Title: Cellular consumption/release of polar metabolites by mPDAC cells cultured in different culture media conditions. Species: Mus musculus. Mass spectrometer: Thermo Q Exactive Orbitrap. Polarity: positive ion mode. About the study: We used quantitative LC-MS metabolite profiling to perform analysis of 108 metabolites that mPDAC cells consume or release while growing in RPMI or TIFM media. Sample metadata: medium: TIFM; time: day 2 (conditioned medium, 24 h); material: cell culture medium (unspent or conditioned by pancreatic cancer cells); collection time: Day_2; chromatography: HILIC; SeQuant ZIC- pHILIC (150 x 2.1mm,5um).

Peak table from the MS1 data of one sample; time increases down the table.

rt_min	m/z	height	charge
4.52	387.097	2.4e5	-
4.52	268.105	1.7e5	-
4.52	70.780	7.5e4	-
4.52	145.061	5.5e4	-
4.52	145.067	5.1e4	-
4.54	181.109	6.8e5	-
4.54	323.175	1.3e5	-
4.54	177.124	9.4e4	-
4.54	281.124	6.4e4	-
4.54	167.093	4.0e4	-
4.56	386.102	6.7e4	-
4.56	257.114	4.6e4	-
4.58	156.077	1.5e5	-
4.58	283.137	1.1e5	-
4.58	354.337	9.9e4	1
4.58	283.145	7.0e4	-
4.58	198.135	6.0e4	-
4.58	188.092	4.6e4	-
4.58	185.105	3.9e4	-
4.60	264.145	3.5e5	-
4.60	174.113	1.1e5	-
4.60	102.092	4.0e4	-
4.62	187.108	1.3e5	-
4.62	402.127	7.1e4	-
4.62	300.279	4.3e4	-
4.62	171.077	4.0e4	-
4.64	156.102	6.4e4	-
4.66	183.116	8.6e4	-
4.66	183.049	7.9e4	-
4.68	178.108	1.8e5	-
4.68	250.140	1.1e5	-
4.68	246.134	1.0e5	-
4.68	229.098	5.0e4	-
4.68	265.149	4.7e4	-
4.68	251.078	4.3e4	-
4.70	258.109	2.0e5	-
4.70	282.167	1.2e5	-
4.70	161.067	5.9e4	-
4.72	166.090	3.3e5	-
4.74	268.143	9.8e4	-
4.74	268.151	5.1e4	-
4.74	239.150	4.3e4	-
4.76	141.073	8.8e4	-
4.78	324.126	1.6e5	-
4.78	141.073	1.0e5	-
4.78	142.086	8.8e4	-
4.80	326.127	4.4e4	-
4.82	230.140	1.5e5	-
4.82	162.106	1.2e5	-
4.82	141.084	1.1e5	-
4.82	137.069	9.4e4	-
4.82	171.138	6.7e4	-
4.82	128.071	6.1e4	-
4.82	119.100	4.7e4	-
4.82	353.219	4.0e4	-
4.84	146.082	1.5e5	-
4.84	327.125	9.1e4	-
4.84	221.093	6.0e4	-
4.84	161.093	5.7e4	-
4.84	70.065	4.6e4	-
4.86	136.062	9.0e5	1
4.86	180.066	5.9e5	1
4.86	142.076	3.3e5	-
4.86	164.121	8.9e4	-
4.88	140.076	6.0e5	-
4.88	182.106	1.4e5	-
4.88	196.066	5.7e4	-
4.88	152.057	5.0e4	-
4.90	155.118	3.9e4	-
4.92	206.123	2.1e5	-
4.92	158.118	7.7e4	-
4.92	191.049	6.0e4	-
4.92	188.958	4.1e4	-
4.94	134.027	7.0e5	-
4.94	133.098	8.0e4	-
4.94	137.037	4.3e4	-
4.94	413.267	4.2e4	-
4.96	86.071	1.2e5	-
4.96	240.171	6.7e4	-
4.96	209.154	6.0e4	-
4.96	224.129	4.3e4	-
4.98	74.097	9.7e5	-
4.98	244.141	5.8e4	-
4.98	86.097	5.7e4	-
4.98	310.238	5.3e4	-
4.98	168.947	4.4e4	-
4.98	668.189	4.2e4	-
5.00	135.067	7.4e4	-
5.00	228.233	6.2e4	-
5.00	336.311	4.8e4	-
5.02	181.109	1.0e6	-
5.02	210.134	4.9e5	-
5.02	114.056	4.1e5	-
5.02	199.181	2.0e5	-
5.02	215.049	1.0e5	-
5.02	350.327	6.9e4	-
5.02	261.160	5.5e4	-
5.04	159.513	2.0e5	-
5.04	258.171	1.3e5	-
5.04	164.067	1.2e5	-
